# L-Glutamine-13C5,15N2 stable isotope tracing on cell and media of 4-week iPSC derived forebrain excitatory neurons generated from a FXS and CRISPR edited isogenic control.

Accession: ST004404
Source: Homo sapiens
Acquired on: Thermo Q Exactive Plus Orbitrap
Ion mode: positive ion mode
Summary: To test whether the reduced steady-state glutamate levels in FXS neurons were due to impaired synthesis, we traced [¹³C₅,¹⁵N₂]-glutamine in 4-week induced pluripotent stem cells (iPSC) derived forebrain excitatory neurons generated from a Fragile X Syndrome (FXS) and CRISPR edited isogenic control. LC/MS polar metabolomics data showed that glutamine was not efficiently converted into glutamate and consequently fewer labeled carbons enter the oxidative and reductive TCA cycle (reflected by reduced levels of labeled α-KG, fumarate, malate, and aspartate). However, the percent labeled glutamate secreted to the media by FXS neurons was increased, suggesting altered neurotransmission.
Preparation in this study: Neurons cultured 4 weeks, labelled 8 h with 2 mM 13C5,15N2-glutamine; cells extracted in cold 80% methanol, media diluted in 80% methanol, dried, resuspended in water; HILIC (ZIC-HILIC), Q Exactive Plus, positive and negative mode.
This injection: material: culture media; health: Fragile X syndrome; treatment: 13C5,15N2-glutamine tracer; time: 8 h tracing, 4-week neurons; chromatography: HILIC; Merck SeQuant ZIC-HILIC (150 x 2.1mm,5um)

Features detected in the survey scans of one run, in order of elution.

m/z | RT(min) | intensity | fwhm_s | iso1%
182.081 | 9.89 | 6.3e4 | 56 | -
168.069 | 9.89 | 6.2e4 | 19 | -
525.029 | 9.89 | 6.0e4 | 9 | -
165.102 | 9.89 | 5.5e4 | 49 | -
222.105 | 9.89 | 5.5e4 | 9 | -
286.958 | 9.89 | 4.5e4 | 7 | -
137.065 | 9.91 | 3.3e5 | 39 | -
212.087 | 9.91 | 9.1e4 | 20 | -
366.096 | 9.91 | 9.1e4 | 10 | -
213.094 | 9.91 | 9.0e4 | 22 | -
120.056 | 9.91 | 6.7e4 | 10 | -
191.066 | 9.91 | 6.1e4 | 9 | -
168.102 | 9.91 | 5.8e4 | 32 | -
150.091 | 9.91 | 5.5e4 | 19 | -
198.124 | 9.91 | 5.4e4 | 17 | -
313.176 | 9.91 | 5.3e4 | 30 | -
173.092 | 9.91 | 5.2e4 | 22 | -
326.280 | 9.91 | 5.1e4 | 17 | -
364.171 | 9.94 | 3.7e5 | 13 | 19
291.130 | 9.94 | 2.7e5 | 12 | -
319.114 | 9.96 | 4.7e5 | 12 | 13
309.166 | 9.96 | 9.0e4 | 16 | -
747.908 | 9.96 | 7.0e4 | 16 | -
165.068 | 9.96 | 6.9e4 | 33 | -
163.112 | 9.96 | 6.6e4 | 44 | -
241.184 | 9.96 | 5.0e4 | 16 | -
365.105 | 9.96 | 4.6e4 | 12 | -
146.118 | 9.96 | 4.1e4 | 12 | -
139.123 | 9.99 | 8.4e5 | 199 | 14
98.072 | 9.99 | 4.8e5 | 42 | -
380.858 | 9.99 | 1.1e5 | 12 | -
379.916 | 9.99 | 6.5e4 | 12 | -
137.059 | 10.01 | 4.7e5 | 29 | -
324.217 | 10.01 | 7.9e4 | 34 | -
364.065 | 10.01 | 6.9e4 | 10 | -
207.005 | 10.01 | 6.2e4 | 10 | -
165.077 | 10.01 | 4.6e4 | 10 | -
261.037 | 10.03 | 2.2e5 | 13 | -
88.039 | 10.03 | 7.6e4 | 19 | -
278.910 | 10.03 | 5.4e4 | 17 | -
283.019 | 10.06 | 1.8e5 | 14 | -
225.016 | 10.06 | 1.0e5 | 11 | -
301.147 | 10.06 | 5.2e4 | 19 | -
278.064 | 10.06 | 5.1e4 | 7 | -
201.160 | 10.06 | 5.0e4 | 29 | -
706.082 | 10.08 | 6.7e5 | 19 | -
127.039 | 10.08 | 1.7e5 | 10 | -
414.162 | 10.08 | 1.7e5 | 11 | -
436.342 | 10.08 | 8.9e4 | 92 | -
79.042 | 10.08 | 7.4e4 | 171 | -
164.930 | 10.08 | 4.8e4 | 10 | -
823.594 | 10.11 | 2.6e5 | 19 | -
744.082 | 10.11 | 1.2e5 | 9 | -
168.113 | 10.11 | 8.7e4 | 86 | -
292.142 | 10.11 | 6.8e4 | 30 | -
618.073 | 10.13 | 8.3e5 | 17 | -
617.823 | 10.13 | 6.1e5 | 20 | -
706.368 | 10.13 | 5.1e5 | 19 | -
706.656 | 10.13 | 1.9e5 | 14 | -
618.575 | 10.13 | 1.5e5 | 13 | -
350.173 | 10.13 | 1.2e5 | 14 | -
88.058 | 10.13 | 7.8e4 | 13 | -
548.188 | 10.13 | 7.7e4 | 9 | -
228.123 | 10.13 | 7.0e4 | 20 | -
420.161 | 10.13 | 7.0e4 | 7 | -
191.093 | 10.13 | 6.8e4 | 10 | -
617.948 | 10.15 | 7.2e5 | 20 | 39
706.225 | 10.15 | 7.0e5 | 16 | -
823.929 | 10.15 | 1.6e5 | 21 | -
164.082 | 10.15 | 1.6e5 | 39 | -
131.047 | 10.15 | 9.6e4 | 17 | -
133.060 | 10.15 | 6.3e4 | 9 | -
81.616 | 10.15 | 5.9e4 | 11 | -
146.165 | 10.15 | 5.5e4 | 13 | -
142.061 | 10.15 | 5.1e4 | 36 | -
102.055 | 10.18 | 8.9e5 | 14 | -
158.045 | 10.18 | 8.3e5 | 14 | -
427.095 | 10.18 | 7.6e5 | 13 | 16
705.939 | 10.18 | 6.2e5 | 16 | -
311.111 | 10.18 | 5.7e5 | 11 | -
269.077 | 10.18 | 5.4e5 | 14 | 16
98.072 | 10.18 | 5.2e5 | 9 | -
308.108 | 10.18 | 4.9e5 | 14 | 23
149.057 | 10.18 | 3.5e5 | 13 | 19
134.118 | 10.18 | 3.3e5 | 21 | -
171.076 | 10.18 | 3.0e5 | 16 | -
88.040 | 10.18 | 2.6e5 | 13 | -
245.077 | 10.18 | 2.4e5 | 13 | -
154.074 | 10.18 | 2.3e5 | 13 | -
823.427 | 10.18 | 2.0e5 | 20 | 133
151.071 | 10.18 | 1.9e5 | 11 | -
330.090 | 10.18 | 1.5e5 | 13 | -
408.161 | 10.18 | 1.4e5 | 17 | -
392.166 | 10.18 | 1.4e5 | 16 | -
378.187 | 10.18 | 1.2e5 | 14 | -
449.077 | 10.18 | 1.2e5 | 13 | -
354.162 | 10.18 | 1.2e5 | 16 | -
432.112 | 10.18 | 1.2e5 | 13 | -
185.056 | 10.18 | 1.1e5 | 14 | -
175.098 | 10.18 | 1.0e5 | 115 | -
